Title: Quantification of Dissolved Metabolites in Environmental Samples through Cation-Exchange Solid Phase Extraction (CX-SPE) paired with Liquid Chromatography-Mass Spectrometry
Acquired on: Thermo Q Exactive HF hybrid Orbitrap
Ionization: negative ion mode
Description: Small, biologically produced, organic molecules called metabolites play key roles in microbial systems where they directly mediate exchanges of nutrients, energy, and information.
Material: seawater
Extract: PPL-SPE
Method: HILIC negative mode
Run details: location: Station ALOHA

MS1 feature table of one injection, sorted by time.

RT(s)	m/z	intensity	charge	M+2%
959	216.909	1.4e5	-	-
959	259.047	4.6e4	-	-
960	169.834	4.2e4	-	-
962	61.017	2.1e5	-	-
962	244.084	4.6e4	-	-
964	61.027	6.2e4	-	-
964	211.912	4.2e4	-	-
965	125.071	4.3e4	-	-
966	273.884	6.4e4	-	-
968	272.884	2.6e5	-	-
968	157.011	5.5e4	-	-
968	143.915	5.3e4	-	-
968	61.010	4.0e4	-	-
969	61.001	1.6e5	-	-
969	136.891	1.2e5	-	-
969	136.942	7.6e4	-	-
969	436.835	3.7e4	-	-
970	196.903	7.5e4	-	-
970	161.009	6.0e4	-	-
971	195.906	2.5e5	-	-
971	212.019	5.5e4	-	-
974	118.926	8.5e4	-	-
975	114.933	1.5e5	-	-
975	192.911	8.9e4	-	-
975	156.041	4.0e4	-	-
975	145.983	3.9e4	-	-
975	110.071	3.8e4	-	-
976	99.925	1.3e5	-	-
976	336.328	3.7e4	-	-
978	61.002	2.0e5	-	-
978	159.031	7.3e4	-	-
978	61.027	5.6e4	-	-
981	61.017	1.6e5	-	-
981	211.912	4.0e4	-	-
983	61.001	2.2e5	-	-
984	61.036	4.9e4	-	-
994	114.935	1.0e5	-	-
994	254.031	7.1e4	-	-
994	61.027	5.5e4	-	-
994	220.936	4.2e4	-	-
995	74.993	1.9e5	-	-
995	61.017	1.4e5	-	-
995	258.922	5.8e4	-	-
995	298.914	4.7e4	-	-
996	212.016	4.0e4	-	-
997	181.073	4.1e4	-	-
997	234.100	4.0e4	-	-
997	144.020	3.9e4	-	-
997	227.093	3.8e4	-	-
1006	136.942	8.7e4	-	-
1007	61.001	2.1e5	-	-
1007	198.954	9.7e4	-	-
1007	320.896	5.7e4	-	-
1008	139.975	4.6e4	-	-
1010	137.046	8.7e4	-	-
1010	187.073	4.3e4	-	-
1010	246.100	4.0e4	-	-
1010	253.085	3.7e4	-	-
1011	61.017	1.9e5	-	-
1011	157.011	5.3e4	-	-
1014	61.002	1.6e5	-	-
1015	89.013	1.4e5	-	-
1015	117.020	7.5e4	-	-
1015	211.074	6.1e4	-	-
1015	267.101	5.1e4	-	-
1015	164.057	4.3e4	-	-
1015	144.020	3.9e4	-	-
1016	61.027	5.6e4	-	-
1024	212.131	4.4e4	-	-
1025	157.011	4.5e4	-	-
1026	230.069	3.8e4	-	-
1027	141.000	9.4e4	-	-
1030	212.018	5.6e4	-	-
1030	96.044	4.3e4	-	-
1035	136.942	5.8e4	-	-
1038	117.020	8.0e4	-	-
1038	178.073	5.1e4	-	-
1038	116.934	4.9e4	-	-
1039	61.017	2.2e5	-	-
1040	125.899	6.6e4	-	-
1042	61.018	1.3e5	-	-
1042	211.912	4.7e4	-	-
1045	187.073	3.8e4	-	-
1046	209.009	1.5e5	-	-
1046	93.018	4.3e4	-	-
1046	194.940	3.8e4	-	-
1047	136.942	4.9e4	-	-
1048	137.035	1.7e5	-	-
1048	61.004	4.9e4	-	-
1049	61.027	5.7e4	-	-
1049	235.122	4.1e4	-	-
1053	146.046	4.3e4	-	-
1054	108.056	1.3e5	-	-
1054	227.105	5.5e4	-	-
1054	137.071	4.9e4	-	-
1054	131.061	4.4e4	-	-
1054	253.085	4.1e4	-	-
1054	229.073	3.8e4	-	-
1055	177.041	6.6e4	-	-
1055	218.105	5.1e4	-	-
1055	252.101	3.9e4	-	-
1055	186.067	3.8e4	-	-
1056	212.018	5.6e4	-	-
1056	61.036	5.0e4	-	-
1060	141.000	1.1e5	-	-
1060	117.020	1.0e5	-	-
1060	194.057	6.1e4	-	-
1060	108.032	5.5e4	-	-
1060	61.008	5.0e4	-	-
1060	195.052	4.1e4	-	-
1060	271.096	3.9e4	-	-
1061	138.067	2.4e5	-	-
1061	94.004	9.6e4	-	-
1062	125.899	5.6e4	-	-
1062	231.089	4.0e4	-	-
1062	167.046	4.0e4	-	-
1063	136.942	4.7e4	-	-
1063	227.313	3.9e4	-	-
1064	187.098	4.2e4	-	-
1067	61.017	2.2e5	-	-
1068	61.010	4.0e4	-	-
1069	312.012	4.5e4	-	-
1072	222.915	3.8e4	-	-
1073	110.939	8.1e4	-	-
1073	136.942	5.6e4	-	-
1076	125.899	4.3e4	-	-
1076	134.864	4.3e4	-	-
1078	98.955	1.2e5	-	-
1079	157.011	6.2e4	-	-
1081	61.001	1.8e5	-	-
1081	390.798	5.1e4	-	-
1082	61.027	7.1e4	-	-
1084	61.017	2.1e5	-	-
1085	211.912	4.3e4	-	-
1086	192.089	4.2e4	-	-
1087	239.141	4.4e4	-	-
1089	125.899	4.9e4	-	-
1089	152.082	4.7e4	-	-
1089	110.071	4.0e4	-	-
1089	221.068	3.7e4	-	-
1090	93.028	4.2e4	-	-
1090	124.040	3.7e4	-	-
1091	206.163	4.1e4	-	-
1096	436.835	3.9e4	-	-
1097	114.935	7.0e4	-	-
1097	61.027	4.4e4	-	-
1101	146.024	6.1e4	-	-
1102	61.036	5.8e4	-	-
1102	68.024	4.7e4	-	-
1102	283.629	4.6e4	-	-
1102	118.004	4.1e4	-	-
1102	131.061	3.8e4	-	-
1103	93.019	5.0e4	-	-
1103	139.062	3.9e4	-	-
1105	61.027	7.8e4	-	-
1105	212.132	6.6e4	-	-
1105	227.316	4.9e4	-	-
1106	108.039	1.5e5	-	-
1106	119.061	1.1e5	-	-
1106	211.074	7.9e4	-	-
1106	136.014	4.5e4	-	-
1106	251.106	4.2e4	-	-
1107	114.935	8.1e4	-	-
1107	139.014	4.8e4	-	-
1107	187.081	4.2e4	-	-
1107	231.100	4.0e4	-	-
1107	148.113	3.9e4	-	-
1107	360.889	3.7e4	-	-
1109	93.020	4.1e4	-	-
1110	61.027	6.9e4	-	-
1110	119.048	4.6e4	-	-
1111	61.017	2.3e5	-	-
1112	61.001	2.1e5	-	-
1112	92.050	2.0e5	-	-
1112	135.019	8.2e4	-	-
1112	157.011	5.7e4	-	-
1112	152.082	4.5e4	-	-
1112	124.014	4.5e4	-	-
1112	61.010	4.4e4	-	-
1112	229.073	3.8e4	-	-
1113	120.019	1.3e5	-	-
1113	146.055	9.9e4	-	-
1113	114.935	8.8e4	-	-
1113	117.020	8.8e4	-	-
1113	146.047	4.9e4	-	-
1113	189.089	3.9e4	-	-
1113	212.236	3.8e4	-	-
1114	192.089	4.0e4	-	-
1114	84.990	3.8e4	-	-
1114	186.067	3.8e4	-	-
1116	159.011	3.7e4	-	-
1117	190.081	4.7e4	-	-
1117	227.069	4.2e4	-	-
1119	125.899	6.1e4	-	-
1119	124.059	4.2e4	-	-
1119	174.042	4.0e4	-	-
1120	141.000	1.3e5	-	-
1121	134.054	3.9e4	-	-
1124	61.998	7.7e4	-	-
1124	253.085	4.0e4	-	-
